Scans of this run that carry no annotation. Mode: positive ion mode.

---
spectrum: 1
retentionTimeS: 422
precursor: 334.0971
MZ: [149.0597,105.0339,150.0640,149.0139,131.0001,169.0180,151.0097,197.0154]
y: [100,34,14,6,5,4,3,3]

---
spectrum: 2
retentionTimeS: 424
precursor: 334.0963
MZ: [149.0596,105.0343,150.0623,215.0192,169.0173,179.0028,167.0228,151.0085]
y: [100,23,10,7,5,4,3,3]

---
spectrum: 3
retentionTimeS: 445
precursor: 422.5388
MZ: [131.0023,149.0128,167.0227,393.9730,331.9510,180.9887]
y: [100,80,67,20,18,12]

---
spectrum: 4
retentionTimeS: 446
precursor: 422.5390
MZ: [149.0119,131.0010,167.0220,180.9897,393.9723]
y: [100,88,25,21,19]

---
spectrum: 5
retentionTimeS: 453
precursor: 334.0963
MZ: [149.0602,105.0326,150.0637,197.0141,149.0089,131.0022,179.0056,151.0096,167.0216]
y: [100,29,9,5,4,4,3,3,3]

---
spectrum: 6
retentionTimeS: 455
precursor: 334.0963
MZ: [149.0592,105.0341,150.0613,131.0016,149.0124,332.3344,240.2702,151.0084,169.0116,91.0555]
y: [100,29,12,9,8,6,6,5,4,4]

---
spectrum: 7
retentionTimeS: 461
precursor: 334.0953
MZ: [149.0594,105.0337,150.0646,149.0082,197.0125]
y: [100,23,10,4,4]

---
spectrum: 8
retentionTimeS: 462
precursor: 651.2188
MZ: [337.1041,338.1076,649.4482,339.1119]
y: [100,21,11,2]

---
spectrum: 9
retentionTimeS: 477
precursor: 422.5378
MZ: [131.0008,149.0134,167.0230,112.9887,365.1444]
y: [100,51,31,21,16]

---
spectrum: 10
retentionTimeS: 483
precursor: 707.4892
MZ: [707.4908,365.1364,366.1412,291.2328,367.1422]
y: [100,55,14,4,4]

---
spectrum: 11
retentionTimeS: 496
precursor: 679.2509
MZ: [365.1368,337.1031,366.1414,338.1078]
y: [100,53,24,11]

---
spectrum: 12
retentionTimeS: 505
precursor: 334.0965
MZ: [149.0604,105.0336,150.0647,95.0488,215.0216]
y: [100,27,11,6,5]

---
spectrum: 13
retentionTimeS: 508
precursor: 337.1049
MZ: [337.1044,224.1276,225.1324,195.0884,152.1079,149.0101]
y: [100,94,14,9,5,4]

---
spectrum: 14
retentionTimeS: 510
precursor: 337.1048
MZ: [337.1057,224.1309,131.0025]
y: [100,16,4]

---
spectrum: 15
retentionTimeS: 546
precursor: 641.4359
MZ: [641.4326,337.1051,365.1340,389.2480]
y: [100,12,7,6]

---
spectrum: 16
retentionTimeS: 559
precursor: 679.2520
MZ: [365.1357,337.1051,366.1388,338.1062]
y: [100,46,24,9]

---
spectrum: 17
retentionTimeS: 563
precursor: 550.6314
MZ: [550.6273,337.1045,547.4872,298.3515]
y: [100,12,5,5]

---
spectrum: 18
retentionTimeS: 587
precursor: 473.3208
MZ: [361.1928,305.1319,362.1961,417.2557,249.0680,306.1335,418.2602,473.3260,337.1054,363.1955]
y: [100,42,22,21,17,9,6,3,3,2]

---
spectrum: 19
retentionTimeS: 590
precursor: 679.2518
MZ: [365.1363,337.1030,366.1377,338.1089]
y: [100,47,27,10]

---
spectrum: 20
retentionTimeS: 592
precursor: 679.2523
MZ: [365.1360,337.1056,366.1385,338.1071,367.1366]
y: [100,53,26,14,3]

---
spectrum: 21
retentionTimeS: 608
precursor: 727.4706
MZ: [727.4742,337.1025,704.4664,704.9794,87.0450]
y: [100,21,11,5,5]

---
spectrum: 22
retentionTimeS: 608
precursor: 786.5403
MZ: [786.5395,337.1054,365.1366,184.0733,338.1068,186.1236,366.1438,389.2741,313.2025,505.3307]
y: [100,14,12,9,6,6,3,3,3,3]

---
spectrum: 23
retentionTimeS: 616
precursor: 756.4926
MZ: [756.4902,337.1062,338.0959,417.2482]
y: [100,34,6,5]

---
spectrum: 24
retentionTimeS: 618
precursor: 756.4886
MZ: [756.4927,337.1075,338.1078,87.0439,733.4994,365.1313]
y: [100,24,9,7,5,5]

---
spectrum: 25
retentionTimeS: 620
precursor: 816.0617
MZ: [816.0633,337.1031,184.0715,338.1161,814.5356,679.4733,563.3751,505.3366,117.0903]
y: [100,48,12,6,5,5,4,3,3]

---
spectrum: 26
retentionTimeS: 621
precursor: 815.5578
MZ: [815.5596,337.1041,184.0737,447.2956,365.1358,338.1090,117.0908,679.4556]
y: [100,26,11,5,5,5,3,3]

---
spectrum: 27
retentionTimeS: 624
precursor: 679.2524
MZ: [365.1365,337.1047,366.1410,338.1088,367.1429]
y: [100,48,21,10,5]

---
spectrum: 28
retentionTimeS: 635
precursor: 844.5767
MZ: [844.5794,337.1028,563.3842,233.1689,338.1042]
y: [100,49,6,6,6]

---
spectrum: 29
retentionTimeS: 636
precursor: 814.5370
MZ: [814.5325,337.1020,792.0284,475.2970,365.1371]
y: [100,25,7,7,6]

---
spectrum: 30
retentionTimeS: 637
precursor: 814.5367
MZ: [814.5345,337.0995,365.1357,338.1049,475.2824,417.2457,649.4116,533.3332,184.0836]
y: [100,15,8,7,5,5,4,4,4]

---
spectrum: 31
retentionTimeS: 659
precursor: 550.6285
MZ: [550.6295,494.0023,337.1047]
y: [100,3,2]

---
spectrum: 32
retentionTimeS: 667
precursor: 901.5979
MZ: [901.5933,337.1051,591.3668,200.1219,649.4042,707.4557,417.2481,475.2878,533.3486,338.1120]
y: [100,10,5,4,4,4,3,3,3,3]

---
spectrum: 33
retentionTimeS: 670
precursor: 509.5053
MZ: [254.2466,282.2782,253.2642,255.2493,271.2736,281.3002,283.2816,299.3088,507.3328,226.2150,310.3115,272.2785,337.1051]
y: [100,100,23,22,17,16,15,14,11,10,9,6,4]

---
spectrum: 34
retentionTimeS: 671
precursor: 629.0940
MZ: [629.0945,337.1030,438.2877,563.3734]
y: [100,7,7,6]

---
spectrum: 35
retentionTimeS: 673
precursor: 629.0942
MZ: [629.0945,337.1053,117.0928,389.2498]
y: [100,9,5,5]

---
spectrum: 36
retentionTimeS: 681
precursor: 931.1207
MZ: [931.1167,365.1362,337.0999,649.4134,338.1092,533.3281,99.0796]
y: [100,9,8,6,5,5,4]

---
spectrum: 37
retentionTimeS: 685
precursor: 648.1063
MZ: [337.1042,648.1063,338.1098]
y: [100,15,13]

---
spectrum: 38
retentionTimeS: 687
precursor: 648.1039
MZ: [337.1044,648.1031,338.1073]
y: [100,21,12]

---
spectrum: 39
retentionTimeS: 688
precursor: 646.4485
MZ: [337.1041,338.1086,365.1380]
y: [100,4,2]

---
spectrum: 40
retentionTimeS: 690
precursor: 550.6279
MZ: [550.6306,298.3492,337.1027]
y: [100,4,2]

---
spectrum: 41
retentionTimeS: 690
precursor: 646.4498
MZ: [337.1052,365.1404,338.1068,337.0499]
y: [100,3,3,2]

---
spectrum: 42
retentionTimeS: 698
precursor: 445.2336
MZ: [443.3334,389.1691]
y: [100,13]

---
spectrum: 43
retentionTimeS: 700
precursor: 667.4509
MZ: [667.4481,651.7697,337.1030,651.4341,365.1404,652.1102,338.1040,394.2441,475.2881]
y: [100,13,9,7,5,4,4,4,4]

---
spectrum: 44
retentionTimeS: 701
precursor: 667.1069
MZ: [667.1068,337.1049,175.1302,380.2472,157.1210,651.7725,481.3047,351.1213,651.4249]
y: [100,8,6,6,5,5,4,4,4]

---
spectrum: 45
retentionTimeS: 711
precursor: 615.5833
MZ: [615.5809,337.1064]
y: [100,8]

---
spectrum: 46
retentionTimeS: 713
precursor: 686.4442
MZ: [686.4479,670.7689,671.1120,337.0990,683.4522,475.2887,452.7885,671.4517]
y: [100,6,5,5,4,4,3,3]

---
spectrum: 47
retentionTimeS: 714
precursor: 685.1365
MZ: [683.4294,337.0956,366.1354,671.1332,533.3370,475.2876,452.2868,671.4484,367.1422,368.1458,423.2541,649.4178]
y: [100,79,73,65,55,48,46,45,41,41,40,40]

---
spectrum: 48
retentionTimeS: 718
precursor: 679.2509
MZ: [365.1357,337.1044,366.1390,338.1097,367.1421]
y: [100,47,20,10,2]

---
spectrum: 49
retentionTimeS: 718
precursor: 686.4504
MZ: [686.4510,389.2481,452.2868,510.8301,559.5098,671.4457,337.1061]
y: [100,5,5,5,4,4,4]

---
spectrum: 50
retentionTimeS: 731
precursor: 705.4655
MZ: [365.1367,705.4636,366.1416,337.1056,690.4602,475.2947,533.3309,226.9514,568.3729,690.1294]
y: [100,42,22,4,4,3,3,3,2,2]

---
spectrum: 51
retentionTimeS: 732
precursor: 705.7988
MZ: [365.1353,705.7983,366.1388,337.1071,690.4632,690.8012,690.1183,338.1086,481.3096]
y: [100,32,16,6,4,3,2,2,2]

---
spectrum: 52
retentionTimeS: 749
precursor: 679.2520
MZ: [365.1368,337.1056,366.1390,338.1066]
y: [100,43,22,11]

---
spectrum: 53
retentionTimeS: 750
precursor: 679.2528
MZ: [365.1363,337.1047,366.1392,338.1079,367.1459]
y: [100,50,24,9,3]

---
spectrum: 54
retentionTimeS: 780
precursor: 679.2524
MZ: [365.1365,337.1052,366.1392,338.1087,367.1434]
y: [100,48,24,9,4]

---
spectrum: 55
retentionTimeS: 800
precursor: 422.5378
MZ: [149.0129,131.0021,167.0222,112.9900,331.9577,393.9687,351.9547,180.9830,413.9613,250.9366]
y: [100,92,30,20,19,15,14,11,11,10]

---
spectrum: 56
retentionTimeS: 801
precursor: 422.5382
MZ: [149.0123,131.0011,167.0200,180.9908,112.9927,393.9781,413.9768,116.9852,98.9739,105.0335,307.9953,334.9259,132.0081,247.9370]
y: [100,96,40,26,24,19,15,14,13,12,11,10,10,10]

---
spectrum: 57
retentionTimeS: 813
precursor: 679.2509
MZ: [365.1364,337.1045,366.1393,338.1033,622.0245,367.1457]
y: [100,56,26,9,4,4]

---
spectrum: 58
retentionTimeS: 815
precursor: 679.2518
MZ: [365.1357,337.1043,366.1380,338.1071,622.0322,367.1398,339.1127]
y: [100,49,23,9,6,3,2]

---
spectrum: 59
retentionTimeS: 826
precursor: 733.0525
MZ: [622.0253,644.0141,377.0176,149.0110,167.0244,131.0000,623.0291,602.0137,386.0178,645.0196,115.0374]
y: [100,62,58,41,28,21,20,11,10,7,7]

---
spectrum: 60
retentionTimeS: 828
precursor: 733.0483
MZ: [622.0263,644.0108,377.0149,149.0121,131.0017,167.0252,623.0342,386.0252,602.0240,645.0157,115.0363]
y: [100,54,29,23,20,17,14,10,10,9,7]

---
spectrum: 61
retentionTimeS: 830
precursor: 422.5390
MZ: [149.0106,167.0228,130.9993,297.4907,376.5157,328.4984,307.4925,327.5025]
y: [100,79,58,34,34,27,23,22]

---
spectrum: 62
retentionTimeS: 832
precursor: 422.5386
MZ: [149.0116,131.0019,167.0207,180.9883,98.9768,393.9627]
y: [100,41,32,27,15,13]

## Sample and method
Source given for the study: food metagenome
Mass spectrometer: maXis
Preparation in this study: Standard global foodomics ethanol extraction; C18 reversed-phase UHPLC; Bruker maXis Impact QTOF, positive polarity LC-MS/MS.
Sample: material: wine 4 coach insignia; cabernet sauvignon; extract: ethanol extraction; method: C18 RP-UHPLC, positive mode, Bruker maXis Impact; beverage category: cabernet sauvignon, red
Title: GFOP beverage
MassIVE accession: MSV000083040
